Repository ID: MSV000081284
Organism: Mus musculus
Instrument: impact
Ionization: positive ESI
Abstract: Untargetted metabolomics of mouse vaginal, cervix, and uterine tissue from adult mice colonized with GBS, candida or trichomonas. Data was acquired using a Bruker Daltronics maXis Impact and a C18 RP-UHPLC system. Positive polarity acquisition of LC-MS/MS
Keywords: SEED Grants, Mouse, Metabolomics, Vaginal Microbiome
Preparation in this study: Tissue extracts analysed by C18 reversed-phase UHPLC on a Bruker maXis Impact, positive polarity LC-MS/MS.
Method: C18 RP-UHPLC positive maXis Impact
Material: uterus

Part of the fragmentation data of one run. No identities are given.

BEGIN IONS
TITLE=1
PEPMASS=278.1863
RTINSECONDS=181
252.9629 29
236.9495 8
235.9506 10
234.9526 100
216.9421 18
202.1071 14
198.9326 9
188.9751 6
145.0493 7
123.1174 6
END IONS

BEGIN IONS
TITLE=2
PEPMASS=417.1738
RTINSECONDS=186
417.1745 100
368.8805 6
359.8841 5
354.8766 4
329.8838 8
320.8816 4
202.1072 13
145.0479 7
123.1172 6
END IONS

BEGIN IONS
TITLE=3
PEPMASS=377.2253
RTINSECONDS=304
377.2212 100
375.2011 10
312.9096 4
299.8974 4
290.9004 4
202.1103 7
END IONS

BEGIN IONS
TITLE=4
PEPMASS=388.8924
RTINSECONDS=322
386.1243 58
370.8813 30
359.8656 20
338.8913 20
329.8846 40
310.8710 19
231.1188 56
230.1151 73
229.1064 100
156.0136 26
END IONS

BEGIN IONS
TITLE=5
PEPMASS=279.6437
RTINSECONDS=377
216.9779 26
198.9679 33
190.9636 31
184.0741 100
180.9583 23
172.9530 39
154.9422 25
136.9314 36
112.9911 25
104.1071 44
END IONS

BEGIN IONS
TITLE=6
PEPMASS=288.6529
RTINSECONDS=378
240.1005 28
216.9790 17
198.9694 23
190.9640 17
184.0742 100
172.9537 17
154.9420 22
136.9308 20
125.0007 31
104.1063 22
END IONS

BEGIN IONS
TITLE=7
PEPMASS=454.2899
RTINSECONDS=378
368.8818 5
314.2793 11
313.2741 63
311.2593 18
282.2852 6
257.2521 5
256.2338 15
255.2334 100
184.0770 9
104.1076 5
END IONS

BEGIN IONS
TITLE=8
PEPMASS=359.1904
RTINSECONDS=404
359.1904 100
342.1825 10
341.1801 87
266.0830 5
265.0740 5
247.0623 6
201.0475 9
183.0292 5
129.9941 6
128.9846 6
END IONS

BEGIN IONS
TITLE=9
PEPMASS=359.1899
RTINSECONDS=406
359.1913 100
343.1978 9
342.1854 16
341.1801 78
254.0811 6
247.0638 8
236.0717 8
201.0429 10
183.0341 9
128.9884 6
END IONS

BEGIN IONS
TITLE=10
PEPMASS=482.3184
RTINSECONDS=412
482.3130 4
402.3575 2
342.3099 5
341.3055 20
285.2737 3
284.2676 19
283.2644 100
244.0847 3
END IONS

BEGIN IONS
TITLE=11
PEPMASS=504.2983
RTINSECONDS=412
504.2980 23
380.3160 6
341.3068 5
285.2720 3
284.2686 20
283.2640 100
164.0100 2
102.0919 11
END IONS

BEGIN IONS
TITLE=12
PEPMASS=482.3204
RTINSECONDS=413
482.3152 6
342.3105 6
341.3069 25
339.2918 3
310.3136 2
285.2752 3
284.2674 19
283.2644 100
244.0872 3
109.1019 3
END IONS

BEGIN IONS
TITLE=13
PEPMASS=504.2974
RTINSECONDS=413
504.2983 26
461.2666 4
380.3130 7
341.3061 6
285.2726 5
284.2666 20
283.2641 100
184.0733 4
120.9649 5
102.0911 8
END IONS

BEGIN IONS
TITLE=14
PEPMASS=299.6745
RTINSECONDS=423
228.9792 46
216.9787 21
210.9673 22
190.9640 51
184.0739 100
172.9528 62
154.9419 62
136.9320 61
112.9913 25
104.1073 49
END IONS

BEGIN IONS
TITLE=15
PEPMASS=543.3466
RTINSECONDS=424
543.3465 4
506.3602 5
488.2844 13
487.2807 100
477.2278 5
443.2542 4
341.3056 19
184.0746 8
146.9830 15
104.1074 46
END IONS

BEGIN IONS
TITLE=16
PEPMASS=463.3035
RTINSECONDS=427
463.3026 100
337.2750 7
294.3160 9
228.9790 5
198.9726 7
184.0737 18
155.0024 5
154.9447 5
111.0442 6
104.1041 7
END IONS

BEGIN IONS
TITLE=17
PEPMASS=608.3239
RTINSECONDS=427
608.3208 5
606.4275 42
606.3394 2
605.4232 100
562.3204 3
506.2947 6
477.2321 4
465.2239 2
184.0739 13
104.1070 13
END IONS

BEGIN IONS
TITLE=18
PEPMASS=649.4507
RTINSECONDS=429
649.4487 93
646.4062 5
524.3674 3
511.3644 4
465.7642 3
185.0767 9
184.0741 100
104.1067 5
END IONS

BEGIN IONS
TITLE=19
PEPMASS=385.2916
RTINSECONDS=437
385.2942 100
338.2132 4
337.2062 10
331.2101 6
329.2027 4
324.3273 5
283.2631 14
216.9832 4
184.0741 6
180.9580 6
END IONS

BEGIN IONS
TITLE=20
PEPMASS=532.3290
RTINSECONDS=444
532.3260 50
408.3485 6
331.2187 4
312.3005 27
311.2950 100
311.2478 4
184.0732 4
142.0849 5
104.1079 4
102.0916 13
END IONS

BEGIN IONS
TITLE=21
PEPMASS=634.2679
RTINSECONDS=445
634.2664 45
511.2879 10
510.2849 39
368.3503 14
341.3047 4
312.2993 25
311.2950 100
204.0311 19
184.0742 19
142.9398 7
END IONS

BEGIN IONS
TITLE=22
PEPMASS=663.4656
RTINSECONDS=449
663.4662 100
477.3542 1
341.3075 1
312.2919 1
311.2934 3
204.0277 1
185.0781 1
184.0734 11
END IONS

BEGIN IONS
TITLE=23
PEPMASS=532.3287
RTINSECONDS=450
532.3287 31
408.3448 6
312.2984 24
311.2956 100
222.0398 2
102.0914 10
END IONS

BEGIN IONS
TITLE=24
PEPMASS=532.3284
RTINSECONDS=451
532.3278 36
409.3539 2
408.3460 8
313.2999 2
312.2987 23
311.2955 100
102.0915 14
END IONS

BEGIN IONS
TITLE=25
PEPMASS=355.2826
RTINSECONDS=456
355.2834 100
335.1912 15
317.1827 7
304.1836 5
303.1831 13
265.2725 7
264.2725 14
184.0747 23
90.9775 4
86.0974 5
END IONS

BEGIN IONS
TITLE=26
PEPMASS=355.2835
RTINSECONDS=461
355.2817 100
335.1915 9
321.2021 5
303.1857 14
264.2711 10
240.9192 5
184.0741 30
124.9978 5
83.0863 7
END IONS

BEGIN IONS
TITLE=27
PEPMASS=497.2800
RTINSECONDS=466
497.2791 100
495.5745 28
494.5688 67
441.2156 23
380.2708 26
371.7654 31
371.2662 79
362.2631 55
264.2687 36
184.0743 36
END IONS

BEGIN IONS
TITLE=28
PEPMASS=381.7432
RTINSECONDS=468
361.2000 7
344.1963 7
343.1957 19
330.2068 15
329.2003 74
313.2031 7
312.1927 11
311.1909 100
293.1779 20
184.0711 9
END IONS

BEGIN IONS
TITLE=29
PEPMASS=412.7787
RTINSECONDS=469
338.2109 27
337.2070 100
312.2973 23
311.2940 76
264.2676 19
216.9797 23
184.0726 23
180.9571 21
163.0164 23
125.0008 23
END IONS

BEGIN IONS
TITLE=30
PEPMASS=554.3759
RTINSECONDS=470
554.3726 100
551.3604 5
507.3708 4
506.3624 4
478.3260 7
426.8232 4
426.3263 4
389.2355 4
371.2341 5
184.0749 5
END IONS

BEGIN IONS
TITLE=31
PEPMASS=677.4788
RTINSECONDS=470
677.4818 100
491.3776 2
186.0814 1
185.0757 3
184.0734 59
END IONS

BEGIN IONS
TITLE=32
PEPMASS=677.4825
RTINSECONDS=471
677.4813 89
491.3725 3
385.2878 2
371.2652 2
353.2679 2
341.3102 2
185.0794 5
184.0739 100
END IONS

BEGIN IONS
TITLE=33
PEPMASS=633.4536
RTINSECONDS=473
633.4557 100
353.2699 5
311.2925 3
304.2636 5
226.9537 3
184.0759 7
END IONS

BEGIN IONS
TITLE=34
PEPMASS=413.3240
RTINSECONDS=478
413.3247 100
371.2677 4
337.2080 13
331.2183 4
319.1945 5
312.2987 5
311.2958 18
216.9788 4
184.0732 4
86.0973 5
END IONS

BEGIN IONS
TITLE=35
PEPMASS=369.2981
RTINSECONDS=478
369.2988 100
339.2121 4
312.2984 4
311.2949 18
240.0347 4
216.9787 4
198.9655 5
180.9596 3
162.9496 3
END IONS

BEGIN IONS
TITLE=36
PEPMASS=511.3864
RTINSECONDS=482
380.7719 21
380.2698 31
371.7671 55
371.2655 100
362.7631 22
362.2600 50
264.2686 21
258.0392 12
180.9570 11
104.1058 11
END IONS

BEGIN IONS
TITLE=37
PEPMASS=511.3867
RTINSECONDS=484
380.7704 23
380.2691 38
372.2687 16
371.7682 42
371.2660 100
362.7635 25
362.2619 55
264.2698 33
258.0405 14
180.9580 12
END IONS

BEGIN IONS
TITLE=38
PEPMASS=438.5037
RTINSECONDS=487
438.5042 100
369.2039 5
367.1957 12
357.2374 4
351.1877 4
339.2257 6
247.0893 4
242.2829 3
184.0745 9
163.0148 5
END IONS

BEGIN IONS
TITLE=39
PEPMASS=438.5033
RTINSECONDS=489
438.5040 100
387.2042 7
368.1972 5
367.1960 10
231.0557 4
213.0445 3
184.0751 11
124.9979 4
104.1073 4
86.0965 5
END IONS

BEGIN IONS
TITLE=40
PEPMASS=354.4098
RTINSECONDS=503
354.4087 100
331.2137 7
264.2682 33
184.0720 34
125.0008 8
86.0941 4
END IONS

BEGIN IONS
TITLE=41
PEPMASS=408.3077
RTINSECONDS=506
360.3262 16
357.2302 47
340.2243 18
339.2220 100
321.2112 9
250.1777 33
192.1375 8
178.1208 9
94.0276 10
81.0212 10
END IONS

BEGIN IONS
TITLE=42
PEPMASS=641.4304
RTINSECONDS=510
641.4269 100
639.3942 20
447.2918 2
311.2951 3
283.2640 5
255.2327 3
184.0711 2
END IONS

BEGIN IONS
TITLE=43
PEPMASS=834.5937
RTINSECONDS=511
834.5954 13
832.5822 31
774.5145 8
773.5110 18
655.4894 7
651.5298 9
650.5211 9
649.5160 20
184.0739 100
146.9820 24
END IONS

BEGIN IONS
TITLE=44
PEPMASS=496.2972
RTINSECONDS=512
496.2964 34
494.5660 100
494.4420 2
242.2870 2
226.9524 2
140.0703 9
END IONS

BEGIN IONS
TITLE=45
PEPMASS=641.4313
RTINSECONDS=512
641.4335 100
639.3954 13
639.3214 1
311.2931 2
284.2703 3
283.2648 9
255.2351 1
END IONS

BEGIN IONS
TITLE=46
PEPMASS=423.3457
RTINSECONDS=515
423.3452 100
419.2586 7
368.2066 8
367.1959 44
361.2031 12
343.1934 15
240.9216 7
184.0744 12
181.0302 8
163.0163 15
END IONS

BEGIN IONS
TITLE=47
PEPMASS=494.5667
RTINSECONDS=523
494.5666 100
492.5494 2
451.2509 2
270.3223 3
184.0740 3
90.9799 2
END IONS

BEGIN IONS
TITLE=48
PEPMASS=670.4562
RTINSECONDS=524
670.4575 100
668.6270 2
668.4448 2
667.4392 3
622.0323 2
311.2966 6
283.2635 6
184.0740 4
END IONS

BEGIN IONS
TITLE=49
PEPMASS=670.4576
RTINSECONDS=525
670.4574 100
668.6199 2
668.4387 2
667.4595 1
311.2947 6
283.2651 6
184.0729 1
END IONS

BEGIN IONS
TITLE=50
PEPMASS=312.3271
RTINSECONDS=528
312.3265 100
88.0761 16
END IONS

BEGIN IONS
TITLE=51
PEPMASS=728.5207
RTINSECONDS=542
728.5173 60
670.4499 17
669.4467 41
546.4592 15
545.4552 40
524.4778 17
523.4733 33
184.0742 100
146.9824 73
86.0976 8
END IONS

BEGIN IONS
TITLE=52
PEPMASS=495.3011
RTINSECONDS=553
495.5686 9
495.3010 100
495.0915 1
494.5664 25
494.4623 1
END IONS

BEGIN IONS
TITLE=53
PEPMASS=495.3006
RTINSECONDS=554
495.3007 100
492.5545 1
270.3182 1
242.2817 1
184.0757 2
END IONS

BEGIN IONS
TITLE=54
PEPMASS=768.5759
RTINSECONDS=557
766.5715 8
710.5178 11
709.5136 22
707.4998 8
628.5358 9
627.5353 24
563.5401 10
184.0737 100
146.9826 27
86.0970 6
END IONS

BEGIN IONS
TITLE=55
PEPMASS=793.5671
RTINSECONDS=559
782.5681 5
735.4572 13
653.5481 11
652.5402 11
651.5356 34
611.4670 12
606.5566 7
605.5474 13
184.0744 100
146.9822 25
END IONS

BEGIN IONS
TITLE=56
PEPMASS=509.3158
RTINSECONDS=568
509.3177 100
507.3237 12
END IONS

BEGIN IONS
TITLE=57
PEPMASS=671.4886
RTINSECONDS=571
671.4863 100
669.6198 5
669.4640 4
668.6192 11
391.2446 5
335.2211 13
312.3026 5
311.2961 20
284.2679 4
283.2646 27
END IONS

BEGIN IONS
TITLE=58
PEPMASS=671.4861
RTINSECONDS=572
671.4858 100
669.6298 7
669.4686 10
668.7739 5
668.6208 10
335.2190 10
312.3012 9
311.2951 33
284.2669 8
283.2650 37
END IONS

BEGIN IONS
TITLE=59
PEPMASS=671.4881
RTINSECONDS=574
671.4850 100
669.6310 12
669.4692 60
668.6198 23
335.2218 13
333.2085 8
312.2967 11
311.2955 60
284.2650 9
283.2640 66
END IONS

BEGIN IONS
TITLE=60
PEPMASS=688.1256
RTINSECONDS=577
688.1225 45
686.4448 4
685.4396 4
250.2539 8
184.0744 100
END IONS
